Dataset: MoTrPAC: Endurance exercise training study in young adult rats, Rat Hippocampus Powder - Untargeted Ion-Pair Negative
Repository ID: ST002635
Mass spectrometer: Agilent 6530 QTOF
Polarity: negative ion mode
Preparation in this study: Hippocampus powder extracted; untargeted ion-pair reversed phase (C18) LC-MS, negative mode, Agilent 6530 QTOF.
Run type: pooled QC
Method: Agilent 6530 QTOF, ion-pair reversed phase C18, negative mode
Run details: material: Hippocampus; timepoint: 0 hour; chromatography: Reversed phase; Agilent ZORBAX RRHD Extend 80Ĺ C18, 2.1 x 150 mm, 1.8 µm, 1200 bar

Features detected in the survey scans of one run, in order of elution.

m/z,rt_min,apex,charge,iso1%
724.997,6.73,2.8e3,-,-
1022.984,6.73,2.7e3,-,-
897.007,6.73,2.7e3,1,22
1016.971,6.73,2.6e3,1,34
1112.987,6.73,2.5e3,1,45
844.957,6.73,2.3e3,-,-
940.976,6.73,2.0e3,-,-
1044.968,6.73,1.9e3,1,35
1051.948,6.73,1.9e3,1,46
678.957,6.73,1.9e3,-,-
1194.997,6.73,1.8e3,1,31
946.989,6.73,1.7e3,-,-
1037.932,6.73,1.7e3,-,-
1075.036,6.73,1.6e3,-,-
440.993,6.73,1.6e3,-,-
650.960,6.73,1.5e3,-,-
936.964,6.73,1.5e3,-,-
477.015,6.73,1.5e3,-,-
1136.932,6.73,1.4e3,-,-
1001.001,6.73,1.3e3,1,42
570.954,6.73,1.3e3,-,-
666.059,6.73,1.3e3,-,-
1142.945,6.73,9.4e2,-,-
552.983,6.75,2.9e3,-,-
850.971,6.75,2.5e3,-,-
752.994,6.75,2.4e3,1,22
1038.950,6.75,2.1e3,1,40
1119.001,6.75,2.0e3,-,-
872.953,6.75,1.4e3,-,-
1060.931,6.75,1.3e3,-,-
253.051,6.75,1.3e3,-,-
1134.969,6.75,1.2e3,-,-
768.961,6.75,1.2e3,-,-
1024.983,6.75,1.1e3,-,-
363.034,6.75,9.8e2,-,-
1188.982,6.75,8.9e2,-,-
484.959,6.76,2.2e3,-,-
672.940,6.76,1.6e3,-,-
692.061,6.76,1.0e3,-,-
676.099,6.78,2.7e3,-,-
848.113,6.78,2.2e3,-,-
386.985,6.78,1.7e3,-,-
672.186,6.78,1.3e3,-,-
1024.038,6.78,1.2e3,-,-
172.009,6.78,1.2e3,-,-
103.040,6.80,2.1e3,-,-
389.096,6.80,2.1e3,-,-
491.035,6.80,1.6e3,-,-
504.084,6.80,1.5e3,-,-
395.005,6.80,1.4e3,-,-
1042.105,6.80,1.1e3,-,-
423.065,6.80,9.9e2,-,-
350.978,6.80,9.3e2,-,-
574.970,6.80,9.2e2,-,-
411.080,6.81,1.4e3,-,-
393.073,6.81,1.1e3,-,-
474.060,6.81,1.0e3,-,-
217.084,6.83,1.3e3,-,-
130.945,6.85,2.1e3,-,-
672.085,6.85,2.1e3,-,-
999.924,6.85,1.4e3,-,-
966.005,6.85,9.0e2,-,-
132.924,6.85,8.9e2,-,-
500.072,6.86,3.6e3,-,-
1001.920,6.86,1.6e3,-,-
635.141,6.86,1.1e3,-,-
78.919,6.86,1.1e3,-,-
522.051,6.86,1.0e3,-,-
338.032,6.88,1.9e3,-,-
180.843,6.88,1.8e3,-,-
328.058,6.88,1.6e3,-,-
560.020,6.88,1.2e3,-,-
695.091,6.88,1.0e3,-,-
366.027,6.90,2.2e3,-,-
473.103,6.90,1.5e3,-,-
1087.017,6.90,1.4e3,1,44
178.844,6.90,1.1e3,-,-
615.238,6.90,9.3e2,-,-
440.052,6.91,2.0e3,-,-
304.981,6.91,2.0e3,-,-
544.933,6.91,1.8e3,-,-
388.009,6.91,1.7e3,-,-
755.041,6.91,1.2e3,-,-
324.087,6.93,2.8e3,-,-
733.061,6.93,2.0e3,-,-
656.925,6.93,2.0e3,-,-
476.911,6.93,1.3e3,-,-
946.858,6.93,1.0e3,-,-
812.882,6.93,8.9e2,-,-
288.121,6.95,3.6e3,-,-
416.974,6.95,2.3e3,-,-
618.885,6.95,2.2e3,-,-
448.112,6.95,2.1e3,-,-
372.918,6.95,2.1e3,-,-
502.883,6.95,1.6e3,-,-
283.000,6.95,1.6e3,-,-
633.976,6.95,1.4e3,-,-
438.956,6.95,1.4e3,-,-
602.919,6.95,1.4e3,-,-
636.856,6.95,1.3e3,-,-
684.924,6.95,1.2e3,-,-
252.019,6.95,1.1e3,-,-
662.942,6.95,1.0e3,-,-
244.960,6.96,4.2e3,-,-
378.935,6.96,3.5e3,-,-
730.877,6.96,2.6e3,-,-
506.894,6.96,2.3e3,-,-
521.985,6.96,1.3e3,-,-
678.906,6.96,1.3e3,-,-
212.935,6.96,1.2e3,-,-
850.835,6.96,1.1e3,-,-
886.832,6.96,1.0e3,-,-
677.136,6.96,9.6e2,-,-
460.134,6.96,8.9e2,-,-
638.855,6.96,8.9e2,-,-
78.960,6.98,2.6e3,-,-
446.098,6.98,2.4e3,-,-
752.861,6.98,2.2e3,-,-
550.948,6.98,1.7e3,-,-
790.899,6.98,1.6e3,-,-
470.894,6.98,1.2e3,-,-
738.842,6.98,1.2e3,-,-
998.830,6.98,1.2e3,-,-
722.877,6.98,1.1e3,-,-
708.895,6.98,1.1e3,-,-
468.945,6.98,9.9e2,-,-
624.902,7.00,2.2e3,-,-
512.910,7.00,2.1e3,-,-
178.884,7.00,2.0e3,-,-
524.865,7.00,1.6e3,-,-
864.851,7.00,1.5e3,-,-
716.860,7.00,1.3e3,-,-
604.871,7.00,1.3e3,-,-
758.878,7.00,1.3e3,-,-
658.840,7.00,1.1e3,-,-
572.932,7.00,9.0e2,-,-
610.888,7.01,1.2e3,-,-
582.885,7.01,1.1e3,-,-
210.911,7.03,3.5e3,-,-
709.138,7.03,1.0e3,-,-
872.825,7.03,8.9e2,-,-
222.978,7.05,2.3e3,-,-
640.871,7.05,1.3e3,-,-
646.884,7.05,1.2e3,-,-
364.917,7.08,1.1e3,-,-
498.890,7.10,9.4e2,-,-
672.259,7.11,3.5e3,1,42
191.020,7.11,9.6e2,-,-
130.945,7.13,1.8e3,-,-
1162.003,7.13,1.3e3,-,-
939.999,7.13,9.0e2,-,-
818.057,7.15,2.5e3,1,30
1029.131,7.15,2.0e3,-,-
1042.043,7.15,1.8e3,-,-
726.041,7.15,1.8e3,-,-
916.031,7.15,1.6e3,-,-
812.043,7.15,1.5e3,-,-
856.098,7.15,1.5e3,-,-
931.052,7.15,1.2e3,-,-
1064.021,7.15,1.1e3,-,-
1086.135,7.15,1.1e3,-,-
1028.024,7.15,1.1e3,-,-
1050.007,7.15,1.1e3,-,-
906.135,7.16,3.7e3,1,42
652.047,7.16,3.3e3,1,34
908.072,7.16,2.8e3,1,36
963.155,7.16,2.4e3,-,-
1138.619,7.16,1.3e3,-,-
655.996,7.16,1.2e3,-,-
976.046,7.16,9.4e2,-,-
290.088,7.16,9.1e2,-,-
965.998,7.16,8.8e2,-,-
576.031,7.18,2.8e3,-,-
638.025,7.18,2.7e3,-,-
982.152,7.18,2.6e3,-,-
831.121,7.18,2.6e3,1,25
1013.132,7.18,1.8e3,-,-
874.111,7.18,1.8e3,1,35
563.039,7.18,1.4e3,-,-
686.158,7.18,1.4e3,-,-
270.932,7.18,1.1e3,-,-
645.041,7.18,1.1e3,-,-
826.109,7.18,1.0e3,-,-
766.086,7.18,1.0e3,-,-
842.072,7.18,9.4e2,-,-
319.044,7.18,8.8e2,-,-
932.632,7.20,4.0e3,2,100
685.086,7.20,3.9e3,1,39
698.078,7.20,3.8e3,1,31
1015.638,7.20,2.4e3,2,89
820.090,7.20,1.6e3,-,-
1071.632,7.20,1.4e3,-,-
612.069,7.20,1.4e3,-,-
578.026,7.20,1.4e3,-,-
1068.628,7.20,1.2e3,-,-
408.010,7.20,1.0e3,-,-
696.008,7.20,9.6e2,-,-
969.186,7.20,9.3e2,1,60
859.138,7.21,3.1e3,-,-
1012.631,7.21,3.0e3,1,31
894.051,7.21,2.4e3,1,28
1132.109,7.21,1.1e3,-,-
778.040,7.21,1.0e3,-,-
782.060,7.23,4.2e3,1,35
954.612,7.23,1.9e3,2,88
270.030,7.23,1.6e3,-,-
1064.627,7.23,1.5e3,2,92
861.132,7.23,1.4e3,-,-
983.152,7.23,1.3e3,-,-
804.043,7.23,1.0e3,-,-
881.117,7.23,9.3e2,-,-
809.154,7.23,9.3e2,-,-
720.053,7.25,3.3e3,-,-
952.142,7.25,2.8e3,1,35
601.078,7.25,2.1e3,-,-
674.337,7.25,1.7e3,1,39
802.022,7.25,1.5e3,-,-
191.019,7.25,1.4e3,-,-
722.056,7.26,1.6e3,-,-
236.024,7.26,1.3e3,-,-
289.033,7.26,1.1e3,-,-
863.104,7.26,9.9e2,-,-
1105.109,7.28,1.9e3,-,-
259.023,7.30,3.0e3,-,-
603.049,7.30,1.8e3,-,-
96.970,7.30,1.4e3,-,-
1141.108,7.30,9.6e2,-,-
1023.101,7.31,2.1e3,-,-
1029.111,7.31,2.0e3,-,-
960.081,7.31,1.5e3,-,-
1182.161,7.31,1.2e3,-,-
905.123,7.31,1.1e3,-,-
407.022,7.31,1.1e3,-,-
61.990,7.33,2.9e3,-,-
358.948,7.33,1.6e3,-,-
927.107,7.33,1.6e3,-,-
667.077,7.33,1.5e3,-,-
1041.058,7.33,9.8e2,-,-
1042.083,7.33,9.4e2,-,-
404.048,7.33,9.1e2,-,-
604.056,7.35,2.9e3,-,-
966.094,7.35,2.1e3,-,-
1064.069,7.35,1.7e3,-,-
549.059,7.35,1.4e3,-,-
864.082,7.35,8.8e2,-,-
1127.095,7.36,1.2e3,-,-
426.026,7.36,9.4e2,-,-
598.955,7.40,9.1e2,-,-
505.002,7.41,1.9e3,-,-
59.015,7.41,1.5e3,-,-
422.998,7.41,1.0e3,-,-
700.117,7.43,2.3e3,1,35
552.064,7.45,2.9e3,1,22
914.103,7.45,9.2e2,-,-
574.047,7.46,1.2e3,1,58
459.030,7.48,3.4e3,-,-
892.122,7.48,1.2e3,-,-
741.040,7.48,1.0e3,-,-
1000.966,7.48,9.9e2,-,-
616.979,7.48,9.8e2,-,-
628.986,7.48,9.7e2,-,-
502.991,7.48,9.2e2,-,-
1024.006,7.50,2.6e3,-,-
600.979,7.50,1.3e3,-,-
985.013,7.50,1.2e3,-,-
622.972,7.50,9.5e2,-,-
623.087,7.50,9.0e2,-,-
103.004,7.51,2.4e3,-,-
607.002,7.51,2.2e3,-,-
733.010,7.51,1.6e3,-,-
1015.025,7.51,1.1e3,-,-
481.010,7.53,4.0e3,-,-
229.012,7.53,3.4e3,-,-
580.126,7.53,2.4e3,1,47
342.075,7.53,1.8e3,-,-
590.995,7.53,1.5e3,-,-
804.062,7.53,1.4e3,-,-
460.033,7.53,1.0e3,-,-
524.976,7.53,1.0e3,-,-
437.002,7.53,9.8e2,-,-
1008.010,7.53,9.3e2,1,69
281.081,7.55,3.9e3,-,-
572.092,7.55,2.7e3,1,32
602.107,7.55,2.0e3,-,-
572.987,7.55,1.3e3,-,-
465.006,7.55,1.2e3,-,-
763.020,7.55,1.1e3,-,-
802.114,7.55,1.0e3,-,-
191.020,7.55,1.0e3,-,-
1052.948,7.55,9.7e2,-,-
489.039,7.56,3.3e3,-,-
320.092,7.56,2.1e3,-,-
350.109,7.56,1.9e3,-,-
630.985,7.56,9.7e2,-,-
511.022,7.58,1.9e3,-,-
490.985,7.58,1.1e3,-,-
99.926,7.58,1.1e3,-,-
87.009,7.58,1.0e3,-,-
654.992,7.58,8.9e2,-,-
173.009,7.60,1.3e3,-,-
363.005,7.60,1.2e3,-,-
130.944,7.61,3.5e3,-,-
115.921,7.61,1.1e3,-,-
187.981,7.61,9.8e2,-,-
214.182,7.63,1.4e3,-,-
414.999,7.63,9.3e2,-,-
296.183,7.63,8.8e2,-,-
505.000,7.65,1.5e3,-,-
578.998,7.65,1.2e3,-,-
497.005,7.65,1.2e3,-,-
555.033,7.66,2.1e3,-,-
494.200,7.66,1.5e3,-,-
577.017,7.66,1.5e3,-,-
422.996,7.66,1.5e3,-,-
132.924,7.66,1.4e3,-,-
566.080,7.66,1.1e3,-,-
580.985,7.66,9.0e2,-,-
116.929,7.68,3.6e3,-,-
511.226,7.68,2.1e3,-,-
587.004,7.68,1.4e3,-,-
483.006,7.68,1.3e3,-,-
512.232,7.68,1.2e3,-,-
629.053,7.70,3.4e3,1,28
651.035,7.70,3.2e3,-,-
673.020,7.70,2.2e3,1,45
629.005,7.70,1.7e3,1,45
462.154,7.70,1.5e3,-,-
837.040,7.70,1.3e3,-,-
565.008,7.70,1.2e3,-,-
653.034,7.70,1.2e3,-,-
688.990,7.70,1.1e3,-,-
1062.018,7.70,9.7e2,-,-
786.986,7.70,9.2e2,-,-
303.033,7.71,4.2e3,-,-
358.947,7.71,2.0e3,-,-
678.122,7.71,2.0e3,-,-
602.999,7.71,2.0e3,-,-
933.043,7.71,1.6e3,-,-
464.081,7.71,1.6e3,-,-
407.021,7.71,1.2e3,-,-
601.011,7.71,1.0e3,-,-
949.010,7.71,1.0e3,-,-
859.025,7.71,1.0e3,-,-
563.060,7.73,2.3e3,-,-
527.013,7.73,1.7e3,-,-
845.070,7.73,1.4e3,-,-
724.112,7.73,1.3e3,-,-
496.192,7.73,1.3e3,-,-
463.012,7.73,1.2e3,-,-
423.024,7.73,1.2e3,-,-
726.981,7.73,1.1e3,-,-
704.996,7.73,1.1e3,-,-
617.018,7.73,1.1e3,-,-
883.023,7.73,8.9e2,-,-
911.071,7.73,8.8e2,-,-
438.994,7.75,2.5e3,-,-
541.033,7.75,2.3e3,-,-
445.011,7.75,1.8e3,-,-
889.037,7.75,1.8e3,1,50
867.057,7.75,1.6e3,-,-
578.194,7.75,1.2e3,-,-
955.033,7.75,1.2e3,-,-
520.996,7.76,2.2e3,-,-
363.008,7.76,1.7e3,-,-
639.000,7.76,1.3e3,-,-
801.062,7.76,1.3e3,-,-
716.109,7.76,9.3e2,-,-
1040.038,7.81,2.1e3,-,-
467.055,7.81,1.0e3,-,-
167.932,7.83,1.6e3,-,-
865.067,7.83,1.3e3,-,-
82.954,7.83,1.0e3,-,-
481.018,7.83,1.0e3,-,-
861.025,7.85,1.3e3,-,-
627.018,7.85,1.2e3,-,-
899.066,7.85,1.0e3,-,-
605.040,7.86,4.1e3,1,28
420.998,7.86,3.4e3,-,-
627.067,7.86,3.3e3,1,26
789.006,7.86,2.4e3,1,40
471.040,7.86,2.4e3,-,-
405.031,7.86,2.0e3,-,-
502.999,7.86,1.8e3,-,-
493.024,7.86,1.7e3,1,32
427.013,7.86,1.7e3,-,-
713.011,7.86,1.4e3,-,-
575.026,7.86,1.3e3,-,-
1091.058,7.86,1.1e3,-,-
547.025,7.86,1.0e3,-,-
597.071,7.86,9.8e2,-,-
525.044,7.86,9.6e2,-,-
518.048,7.86,9.2e2,-,-
691.028,7.88,3.8e3,-,-
553.047,7.88,2.7e3,-,-
1009.048,7.88,2.3e3,-,-
1031.033,7.88,2.1e3,-,-
685.017,7.88,1.9e3,-,-
1135.020,7.88,1.7e3,-,-
748.003,7.88,1.7e3,-,-
769.989,7.88,1.6e3,-,-
